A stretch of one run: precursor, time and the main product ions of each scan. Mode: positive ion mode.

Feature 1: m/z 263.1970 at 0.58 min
86.0742,0.088 86.0965,0.304 87.1031,0.031 122.9947,0.041 130.0587,0.029 132.0108,0.037 132.1037,1.000 133.1026,0.041 144.1002,0.045 145.0538,0.049 146.9950,0.051 172.9812,0.047 177.0113,0.058 181.0996,0.043 204.0620,0.039 208.0949,0.031 209.0358,0.062 216.9873,0.051 220.9711,0.039 228.1196,0.062 237.0293,0.041 246.1308,0.090

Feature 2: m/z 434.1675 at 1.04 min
136.0295,0.027 137.0471,1.000 138.0503,0.115 184.0370,0.022 195.0943,0.027 212.0401,0.021 269.0876,0.370 270.0881,0.040 270.1530,0.022

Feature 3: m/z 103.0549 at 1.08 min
88.0248,0.128 103.0556,1.000

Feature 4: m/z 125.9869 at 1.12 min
84.0189,0.150 84.9609,1.000 106.0236,0.130

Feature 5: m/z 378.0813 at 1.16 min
97.0287,0.167 110.0346,0.087 120.0803,0.068 151.9962,0.087 152.0585,1.000 164.0297,0.063 165.1715,0.044 166.0869,0.128 188.9839,0.065 199.0218,0.061 208.0638,0.061 211.0416,0.053 214.0686,0.058 214.9733,0.063 228.0055,0.080 232.0805,0.077 241.1908,0.051 314.0991,0.056 323.0579,0.061 332.9757,0.051 335.1633,0.053 354.0194,0.065

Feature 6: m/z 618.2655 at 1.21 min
127.0433,0.127 132.1075,0.171 145.0539,0.245 212.1284,0.196 230.1405,0.176 243.9437,0.347 248.1437,0.241 258.1374,0.302 271.0988,0.118 276.1457,1.000 277.1511,0.192 290.9244,0.151 331.9602,0.131 438.1961,0.526 439.1957,0.131 455.9807,0.237 477.9765,0.273 482.7185,0.118 540.0121,0.269 600.2505,0.800 601.2504,0.363 618.2619,0.588

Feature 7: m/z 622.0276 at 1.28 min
144.1049,0.047 164.9590,0.052 210.9228,0.062 230.1398,0.058 245.9404,0.070 265.9514,0.068 274.9374,0.065 276.1424,0.187 277.1499,0.154 309.9481,0.055 315.0124,0.048 371.9678,0.061 393.9717,0.070 405.0052,0.048 413.9781,0.048 527.6331,0.051 540.0058,0.091 600.2343,0.058 601.2536,0.120 602.2648,0.054 619.2454,0.055 622.0298,1.000

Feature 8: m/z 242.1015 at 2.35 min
121.0708,0.085 122.0721,0.054 145.0534,0.098 149.0033,0.038 166.0442,0.057 178.9728,0.139 180.0661,0.050 186.9722,0.073 226.0740,0.085 240.0809,0.120 242.1027,1.000

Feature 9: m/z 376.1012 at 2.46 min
86.0964,0.060 130.0718,0.084 132.0132,0.087 134.0759,0.119 136.0630,1.000 151.0385,0.063 152.0542,0.087 183.0745,0.110 185.1234,0.075 188.0671,0.093 191.1001,0.096 205.0980,0.087 206.1016,0.152 217.9576,0.069 254.1208,0.072 261.0546,0.060 313.3467,0.102 355.1927,0.057 357.1833,0.066 357.2241,0.057 373.7822,0.096 376.1014,0.534

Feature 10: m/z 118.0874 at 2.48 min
116.0642,0.121 118.0878,1.000

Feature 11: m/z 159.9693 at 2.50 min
86.0963,0.657 88.0782,0.543 98.9854,1.000 113.9640,0.657 115.0537,0.657 121.0650,0.457 142.0913,0.714 150.9550,0.943 158.0803,0.486

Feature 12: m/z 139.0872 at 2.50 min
121.0766,0.255 126.9869,0.073 128.0269,0.127 129.1360,0.051 139.0852,1.000

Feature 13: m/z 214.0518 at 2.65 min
84.9613,0.320 116.9667,0.095 122.0902,0.135 125.9955,0.095 143.9870,0.104 145.0152,0.072 167.0173,0.081 172.9526,0.090 191.9514,0.117 192.1292,0.059 193.0015,0.090 195.1206,0.149 205.0475,0.126 210.7892,0.126 211.0172,0.081 214.0503,1.000

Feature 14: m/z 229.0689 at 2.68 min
91.9060,0.044 116.0738,0.108 119.9782,0.095 120.0823,0.070 131.8940,0.066 132.0071,0.066 133.9728,0.095 140.1232,0.111 159.9720,0.085 163.9445,0.057 168.0631,0.054 178.0405,0.066 182.0950,0.092 194.0897,0.098 195.0136,0.060 198.1254,0.092 210.0154,0.101 212.1290,0.079 219.1327,0.085 224.0335,0.079 227.0752,0.063 229.0703,1.000

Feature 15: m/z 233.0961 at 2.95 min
85.0272,0.179 88.0441,0.100 113.9643,0.113 128.9388,0.058 130.0510,0.278 130.0887,0.089 144.0096,0.082 144.9626,0.141 147.1101,0.076 148.0586,0.065 163.9648,0.062 172.0023,0.120 181.0171,0.062 186.1429,0.086 187.1559,0.058 190.9718,0.117 202.9484,0.065 205.9445,0.096 208.9683,0.069 212.9568,0.076 217.0749,0.065 233.0947,1.000

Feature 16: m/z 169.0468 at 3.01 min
100.9929,0.092 124.9932,0.105 126.0305,0.100 135.0422,0.176 143.0286,0.109 144.9931,0.105 150.0750,0.146 150.0968,0.180 150.9617,0.092 158.9623,0.092 169.0485,1.000

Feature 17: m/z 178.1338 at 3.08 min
109.0687,0.065 128.9467,0.050 131.0027,0.028 136.1135,0.050 150.0150,0.060 151.9775,0.071 160.0523,0.039 167.0223,0.039 178.1340,1.000

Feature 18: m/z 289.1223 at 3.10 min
86.0667,0.077 112.1121,0.092 120.0796,0.071 132.0105,0.083 140.0636,0.092 149.0590,0.108 158.1163,1.000 159.1141,0.132 163.8727,0.068 180.9743,0.086 188.0683,0.068 218.9061,0.123 219.0835,0.089 221.0973,0.077 227.1153,0.077 229.1062,0.077 245.0918,0.108 278.1699,0.102 278.9684,0.071 280.1371,0.102 287.2011,0.071 289.1214,0.234

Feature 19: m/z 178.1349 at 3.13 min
74.9408,0.031 84.9571,0.102 91.0521,0.062 101.0635,0.044 115.0089,0.047 122.0159,0.091 131.9995,0.055 143.0650,0.049 150.0192,0.060 166.0439,0.044 166.9931,0.051 167.0208,0.038 176.0220,0.084 178.1345,1.000

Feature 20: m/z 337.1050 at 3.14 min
111.0350,0.088 114.0414,0.135 120.0833,0.071 145.0581,0.084 147.1168,0.071 169.0650,0.101 174.0184,0.095 217.1254,0.071 231.0785,0.122 233.7686,0.105 248.1624,0.064 255.0199,0.081 268.0374,0.084 272.1685,0.068 279.0031,0.095 296.8489,0.084 307.1144,0.098 307.6703,0.095 317.0399,0.155 326.8643,0.139 329.8357,0.108 337.1056,1.000

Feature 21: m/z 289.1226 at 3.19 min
85.0658,0.039 86.0996,0.034 102.0554,0.135 112.1109,0.126 125.1052,0.031 126.0552,0.025 132.0143,0.139 138.0235,0.031 146.0649,0.027 158.0747,0.027 158.1193,1.000 159.1227,0.105 166.0550,0.027 168.0732,0.039 189.9788,0.032 216.0296,0.030 245.1091,0.038 261.1188,0.038 262.0389,0.026 276.1578,0.029 280.1621,0.034 289.1225,0.382

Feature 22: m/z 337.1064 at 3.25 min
97.0300,0.100 110.0671,0.096 119.0519,0.108 129.1046,0.185 144.0659,0.162 149.0579,0.127 153.0587,0.096 161.1033,0.120 184.0717,0.108 206.1162,0.124 217.1224,0.096 255.0130,0.116 263.0349,0.131 266.0401,0.127 300.1786,0.104 314.1355,0.151 315.0670,0.100 316.6807,0.147 318.1145,0.158 318.7514,0.100 335.1498,0.313 337.1054,1.000

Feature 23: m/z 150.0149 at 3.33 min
108.8664,0.087 128.0210,0.236 132.0037,0.067 132.0902,0.146 133.0747,0.075 148.0432,0.130 150.0175,1.000

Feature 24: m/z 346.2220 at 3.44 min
86.1021,0.114 98.0619,0.090 102.0560,0.117 116.0687,0.102 118.0912,0.102 120.0813,0.168 125.1342,0.123 149.0940,0.156 166.0652,0.093 167.1044,0.135 173.0272,0.099 174.1103,0.090 199.9993,0.105 214.1424,0.099 229.1102,0.126 238.0982,0.102 311.1752,0.093 313.1659,0.099 328.1982,0.123 341.1892,0.114 344.2125,0.123 346.2228,1.000

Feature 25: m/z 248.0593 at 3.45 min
114.9211,0.129 117.0548,0.093 119.0514,0.125 128.0193,0.202 132.0166,0.129 143.0640,0.113 150.0482,0.113 152.1457,0.073 156.0114,0.113 158.9989,0.117 159.1565,0.149 174.0209,0.584 176.0216,0.101 184.0395,0.073 185.9915,0.113 187.0610,0.085 188.0651,0.077 220.2112,0.133 221.0331,0.133 227.0203,0.161 231.0413,0.077 248.0571,1.000

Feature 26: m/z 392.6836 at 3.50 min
86.0987,0.275 110.0715,0.102 116.0698,1.000 120.0826,0.327 129.1010,0.158 136.0744,0.123 141.0655,0.120 155.0761,0.158 181.1034,0.117 183.1474,0.181 187.1031,0.143 195.0767,0.117 203.1383,0.129 220.9866,0.108 235.1084,0.140 241.0776,0.143 243.9236,0.102 264.0420,0.202 306.1322,0.120 315.1507,0.102 378.2224,0.193 387.2192,0.111

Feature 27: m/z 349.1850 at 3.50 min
87.0984,0.067 110.0726,0.098 116.0709,0.179 120.0844,0.068 140.0700,0.079 141.0981,0.094 146.0994,0.063 150.0560,0.072 162.1143,0.065 175.1261,0.061 199.1808,0.085 201.0989,0.076 205.1583,0.065 228.0950,0.072 251.1680,0.065 282.0931,0.063 299.1064,0.078 326.8620,0.070 334.0965,0.092 347.1239,0.087 347.1877,0.159 349.1859,1.000

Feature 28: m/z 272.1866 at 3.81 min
76.0208,0.047 79.0541,0.064 85.0274,0.123 86.0306,0.053 109.0794,0.058 111.0821,0.132 136.0828,0.064 144.0929,0.099 146.9917,0.062 194.9348,0.066 195.1052,0.056 203.0114,0.064 211.0547,0.049 213.1102,0.183 218.0420,0.072 228.9722,0.039 232.0164,0.056 233.0391,0.045 233.0986,0.041 234.0880,0.058 270.2823,0.060 272.1851,1.000

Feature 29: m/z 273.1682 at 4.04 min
85.0179,0.039 123.1108,0.039 129.1108,0.028 137.0782,0.065 156.9736,0.059 165.0064,0.059 171.0734,0.037 184.1202,0.053 186.9614,0.028 190.9699,0.026 192.0689,0.053 200.9896,0.041 228.0619,0.033 228.0998,0.043 228.1722,0.041 231.7783,0.096 235.0152,0.049 239.1264,0.041 242.9703,0.039 246.0219,0.053 273.1685,1.000

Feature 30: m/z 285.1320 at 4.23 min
120.0432,0.042 122.1032,0.049 130.0524,0.037 132.0937,0.064 167.0811,0.048 180.7859,0.027 197.1026,0.060 212.9755,0.042 213.1008,0.046 214.0795,0.053 222.0636,0.033 240.0961,0.040 263.0039,0.042 266.0905,0.038 267.1208,0.040 285.1313,1.000

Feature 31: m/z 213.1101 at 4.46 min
84.9587,0.103 139.0099,0.117 143.9958,0.070 161.0630,0.077 177.0860,0.067 185.0429,0.057 194.1144,0.070 202.0163,0.097 213.1111,1.000

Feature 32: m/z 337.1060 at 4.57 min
107.0496,0.092 119.0512,0.118 138.0945,0.103 141.1290,0.059 145.1003,0.092 149.9436,0.096 157.0879,0.081 181.0353,0.136 187.0215,0.096 220.9502,0.074 220.9810,0.107 243.0321,0.092 243.0669,0.111 243.0936,0.066 267.0887,0.078 272.0353,0.140 291.9865,0.089 316.6833,0.103 319.2850,0.078 335.0037,0.078 335.1419,0.066 337.1029,1.000

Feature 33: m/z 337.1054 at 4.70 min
120.0102,0.117 126.0229,0.109 131.0010,0.098 170.9347,0.102 183.1065,0.098 201.0420,0.121 207.1266,0.094 220.1543,0.090 247.1212,0.230 257.0092,0.121 257.1718,0.109 264.0030,0.172 264.0716,0.109 272.8889,0.125 276.1175,0.098 276.1489,0.133 284.0974,0.098 296.1136,0.109 303.1240,0.113 327.1393,0.113 327.1874,0.121 337.1103,1.000

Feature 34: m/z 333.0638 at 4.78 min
131.0607,0.071 135.1196,0.095 137.0470,0.066 149.0606,0.555 150.0637,0.085 163.0509,0.073 181.9776,0.080 197.0132,0.071 214.1231,0.056 227.1051,0.068 227.1411,0.056 243.0140,0.063 253.1672,0.078 263.0113,0.085 277.0240,0.085 285.0373,0.117 285.1383,0.056 295.0674,0.083 331.0165,0.075 331.1370,0.114 331.1991,0.109 333.0614,1.000

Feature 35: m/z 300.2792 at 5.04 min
107.0755,0.068 120.0778,0.126 122.1048,0.068 123.0890,0.092 123.1209,0.151 140.1441,0.141 153.0359,0.080 165.0205,0.089 170.1272,0.065 190.9832,0.080 209.1542,0.163 210.1460,0.077 211.1233,0.071 215.0413,0.095 227.0513,0.065 235.1679,0.157 244.2003,0.065 253.0535,0.071 258.2219,0.062 271.1326,0.105 275.2021,0.062 300.2776,1.000

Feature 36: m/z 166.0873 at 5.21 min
84.9596,0.214 95.0749,0.097 103.9728,0.112 106.0670,0.105 108.1152,0.064 110.0948,0.135 120.0802,0.217 123.0657,0.240 125.9842,0.124 136.0431,0.086 151.0671,0.191 151.0975,0.270 161.0300,0.146 162.0094,0.232 164.0616,0.079 166.0888,1.000

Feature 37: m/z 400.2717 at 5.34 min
101.0984,0.065 159.1155,0.053 169.0208,0.074 177.1292,0.058 179.1424,0.056 195.0735,0.074 202.1625,0.056 209.0088,0.072 226.0092,0.058 226.1060,0.060 228.0566,0.074 237.0351,0.067 249.0730,0.072 262.9964,0.072 278.1409,0.058 307.0658,0.077 309.9710,0.081 313.1223,0.065 373.0306,0.067 382.1234,0.102 398.2463,0.130 400.2686,1.000

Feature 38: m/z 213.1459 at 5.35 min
84.9592,0.074 120.9977,0.097 125.0931,0.086 131.9273,0.074 134.9680,0.086 142.9877,0.082 143.9965,0.109 162.0020,0.086 187.0303,0.132 190.9946,0.148 191.0594,0.093 192.1792,0.113 195.0895,0.070 195.1913,0.086 200.0529,0.109 208.0520,0.082 213.1454,1.000

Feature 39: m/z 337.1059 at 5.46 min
86.0903,0.093 99.0873,0.146 158.0985,0.105 158.9594,0.081 164.9657,0.105 183.0357,0.097 189.1636,0.093 205.0367,0.085 205.1226,0.093 237.9993,0.146 243.1358,0.085 251.1219,0.089 264.0862,0.081 279.1266,0.117 283.1000,0.113 291.1128,0.093 307.0883,0.105 308.8989,0.093 315.0667,0.105 316.0386,0.081 335.2419,0.089 337.1068,1.000

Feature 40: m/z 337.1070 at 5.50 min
123.1141,0.065 125.0024,0.071 133.0946,0.065 143.0889,0.049 151.0251,0.057 183.0698,0.090 188.9662,0.063 193.0572,0.068 199.1188,0.090 210.9843,0.095 226.1066,0.117 239.1727,0.063 244.0326,0.071 247.0512,0.104 259.9647,0.071 260.9918,0.055 265.0673,0.071 284.0932,0.068 293.1082,0.071 314.0685,0.065 318.9210,0.082 337.1075,1.000

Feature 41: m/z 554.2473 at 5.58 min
86.0942,0.025 114.0529,0.013 312.2041,0.013 317.0967,0.015 369.2379,0.015 395.2639,0.019 432.0998,0.013 458.1871,0.021 467.2670,0.015 500.2115,0.102 501.2158,0.033 502.2550,0.023 503.8953,0.015 516.3065,0.014 518.2205,0.150 519.2220,0.017 520.2390,0.029 536.2398,0.115 537.2333,0.047 538.2799,0.060 539.2822,0.014 554.2459,1.000

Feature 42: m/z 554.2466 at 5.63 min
112.9900,0.024 148.0055,0.049 167.1111,0.022 428.9883,0.022 444.1359,0.030 484.2545,0.022 489.2840,0.023 500.2176,0.042 501.2219,0.053 502.2622,0.028 515.2786,0.028 518.2297,0.063 520.2668,0.035 528.5015,0.023 534.3150,0.029 535.3266,0.029 536.2346,0.112 537.2411,0.033 538.2811,0.106 551.3124,0.051 552.3266,0.061 554.2470,1.000

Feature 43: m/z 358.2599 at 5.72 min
81.0636,0.049 85.0282,0.216 109.0560,0.047 136.1246,0.062 137.1305,0.099 145.0529,0.068 147.1194,0.049 158.9272,0.047 203.0904,0.055 243.1739,0.057 247.9414,0.068 256.9876,0.047 268.1358,0.062 285.0131,0.068 288.0724,0.047 294.9814,0.057 313.1833,0.051 314.1946,0.051 339.2492,0.076 356.1830,0.051 356.6707,0.064 358.2578,1.000

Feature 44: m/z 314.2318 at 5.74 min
111.1187,0.150 149.0600,0.388 150.0644,0.079 181.1241,0.128 185.1009,0.101 204.0547,0.123 213.0970,0.110 225.9086,0.101 239.0509,0.079 240.0908,0.110 247.9939,0.128 254.9335,0.079 255.1114,0.185 257.0239,0.242 267.1248,0.145 268.1850,0.088 276.2047,0.123 279.0455,0.093 295.1869,0.115 298.1433,0.115 312.2159,0.088 314.2299,1.000

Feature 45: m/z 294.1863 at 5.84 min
84.9586,0.065 91.0531,0.237 105.0727,0.149 107.0495,0.101 112.9221,0.065 117.0691,0.135 136.9332,0.065 189.0804,0.113 191.0860,0.192 204.0878,0.082 205.0979,0.149 216.1028,0.082 229.0586,0.068 233.1333,0.667 234.1313,0.073 250.9671,0.070 256.0189,0.087 259.1079,0.073 277.2285,0.135 278.2304,0.113 287.1142,0.070 294.1903,1.000

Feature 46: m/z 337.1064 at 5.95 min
81.0697,0.099 133.1028,0.122 151.1112,0.103 161.1448,0.172 173.1352,0.116 183.1161,0.149 215.1075,0.103 216.0651,0.129 219.0027,0.103 219.1407,0.106 229.2009,0.116 263.1703,0.103 271.2142,0.156 275.1978,0.129 281.1905,0.179 290.2242,0.119 299.2106,0.159 300.2037,0.119 317.2118,0.305 318.2084,0.166 335.2234,0.235 337.1024,1.000

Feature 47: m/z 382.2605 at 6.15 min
81.0693,0.065 85.0345,0.063 95.0888,0.068 117.0528,0.073 135.1141,0.141 136.1172,0.057 162.1371,0.128 173.0449,0.055 232.1190,0.165 233.1174,0.063 237.1462,0.050 246.9998,0.084 273.0852,0.052 282.7144,0.097 305.1870,0.084 311.1898,0.055 316.1555,0.076 340.1003,0.068 349.0604,0.052 380.2465,0.052 380.2803,0.068 382.2580,1.000

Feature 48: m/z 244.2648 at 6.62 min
84.8862,0.068 101.0561,0.061 131.0014,0.084 153.0600,0.097 173.0956,0.045 182.1078,0.100 217.0715,0.084 244.2627,1.000

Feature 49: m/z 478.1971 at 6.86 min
84.0431,0.123 173.0275,0.186 199.0603,0.147 251.1183,0.127 255.1115,0.137 270.1082,0.162 280.0998,0.127 297.1219,0.441 375.1147,0.137 378.1834,0.137 384.0417,0.167 385.6653,0.127 386.1507,0.127 393.9872,0.167 402.7568,0.167 404.0676,0.216 409.0273,0.216 434.1950,0.279 439.3220,0.152 450.2051,0.358 451.2044,0.177 478.1947,1.000

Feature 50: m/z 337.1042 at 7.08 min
154.9370,0.138 155.0664,0.162 158.9964,0.119 167.0682,0.100 175.1485,0.152 185.0864,0.119 194.0155,0.124 201.0957,0.133 228.9941,0.124 229.9945,0.138 240.0895,0.138 246.9109,0.114 278.1161,0.119 299.0675,0.138 299.1947,0.133 301.2094,0.109 308.0490,0.114 318.1643,0.100 328.1168,0.133 335.1566,0.148 335.2228,0.238 337.1067,1.000

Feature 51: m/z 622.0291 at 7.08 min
159.1144,0.033 233.0087,0.032 238.9434,0.035 243.9385,0.052 245.9243,0.053 248.9168,0.030 270.9842,0.027 274.9289,0.027 285.9188,0.028 285.9483,0.046 290.9271,0.038 352.9693,0.043 403.1863,0.029 420.8588,0.029 445.3319,0.029 477.9906,0.076 494.1818,0.032 529.9656,0.029 558.0172,0.061 591.9167,0.031 612.7643,0.032 622.0277,1.000

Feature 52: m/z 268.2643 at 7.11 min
105.0348,0.045 123.1147,0.026 149.0116,0.045 171.0081,0.054 188.0554,0.049 191.0660,0.066 199.1086,0.064 228.1349,0.040 228.9896,0.059 231.9872,0.071 233.1585,0.061 243.0079,0.049 245.0206,0.059 251.2067,0.038 253.2703,0.101 256.0058,0.085 263.0398,0.087 263.1124,0.033 264.2100,0.033 268.2674,1.000

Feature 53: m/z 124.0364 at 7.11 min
80.0512,0.500 82.0071,0.675 120.9831,1.000

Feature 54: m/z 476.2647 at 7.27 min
111.0469,0.045 119.0870,0.794 120.0906,0.092 129.0573,0.129 133.0650,0.043 135.0813,0.385 147.0685,0.077 202.9770,0.033 259.8735,0.035 281.1398,0.233 282.1367,0.048 313.6714,0.036 367.1543,0.061 386.0278,0.050 414.6717,0.036 415.1412,0.050 415.2152,1.000 416.2162,0.282 417.2148,0.072 434.1801,0.056 434.2179,0.084 476.2702,0.407

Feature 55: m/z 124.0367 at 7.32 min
80.0499,0.676 100.0255,1.000 106.0497,0.617

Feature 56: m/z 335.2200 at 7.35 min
87.0457,0.036 135.0876,0.079 150.0624,0.036 164.9788,0.040 167.1366,0.041 190.9860,0.055 220.9862,0.050 223.0747,0.055 229.0002,0.036 238.9943,0.050 245.1350,0.069 262.0465,0.060 264.2142,0.045 273.1046,0.054 291.8291,0.040 292.1545,0.041 299.0652,0.040 310.9860,0.036 313.6632,0.071 318.1640,0.038 320.1140,0.086 335.2231,1.000

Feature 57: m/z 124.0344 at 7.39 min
115.9651,1.000

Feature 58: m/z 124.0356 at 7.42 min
80.0500,0.423 116.9723,0.327 119.9591,0.308 124.0386,1.000

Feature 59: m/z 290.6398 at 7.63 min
86.0923,0.407 101.0580,0.407 104.1093,0.475 125.0009,0.881 136.9329,0.661 139.9030,0.491 146.0598,0.424 149.0150,0.627 149.1294,0.424 154.9420,0.458 179.0830,0.441 180.9639,0.576 181.0054,0.407 184.0768,0.915 198.9654,0.407 209.0379,0.407 210.9656,1.000 216.9788,0.491 218.9977,0.407 240.0930,0.390 267.0400,0.593 270.1918,0.407

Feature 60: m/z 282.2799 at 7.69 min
95.0491,0.036 97.0599,0.029 111.1179,0.045 125.1352,0.029 130.0845,0.029 133.0642,0.071 150.1325,0.036 159.0490,0.041 161.1279,0.026 188.9642,0.044 190.9539,0.029 228.1454,0.057 228.9029,0.044 245.9653,0.050 247.1807,0.050 252.2715,0.146 259.9655,0.052 263.1299,0.026 263.1663,0.055 264.2116,0.037 265.2735,0.029 282.2829,1.000

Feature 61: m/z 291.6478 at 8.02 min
86.0927,0.152 93.0674,0.129 104.1067,0.674 118.9230,0.249 125.0018,0.141 127.9704,0.100 134.8765,0.114 149.1253,0.097 154.9393,0.158 159.0515,0.106 162.9474,0.100 167.0437,0.293 178.0525,0.150 180.9561,0.114 184.0739,1.000 192.9518,0.164 198.9744,0.129 216.9775,0.158 240.1004,0.384 253.1083,0.150 255.1101,0.120 258.0453,0.202

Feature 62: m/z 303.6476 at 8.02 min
79.0577,0.150 86.0977,0.103 104.0618,0.095 104.1064,0.615 118.9236,0.135 128.0666,0.117 143.0133,0.117 163.0142,0.103 163.1505,0.125 167.0539,0.110 172.9505,0.179 184.0750,1.000 190.9945,0.099 211.9074,0.088 240.0898,0.146 246.9814,0.095 247.0163,0.114 280.1486,0.099 281.0275,0.092 285.1742,0.143 286.1804,0.106 300.0330,0.099

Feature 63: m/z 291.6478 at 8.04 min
99.0422,0.214 113.0502,0.206 118.9194,0.206 131.0001,0.182 131.9987,0.206 136.9268,0.222 154.9433,0.182 162.9506,0.262 172.9500,0.206 180.9580,0.310 184.0751,1.000 192.9527,0.230 198.9800,0.341 228.9783,0.190 229.0002,0.230 229.9860,0.190 231.1405,0.214 236.9804,0.262 240.1011,0.540 243.2575,0.254 257.0001,0.349 283.1465,0.254

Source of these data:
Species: Mus musculus
Mass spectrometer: Bruker impact HD (Q-TOF)
Material: placenta
Time: embryonic day 17.5
Dataset: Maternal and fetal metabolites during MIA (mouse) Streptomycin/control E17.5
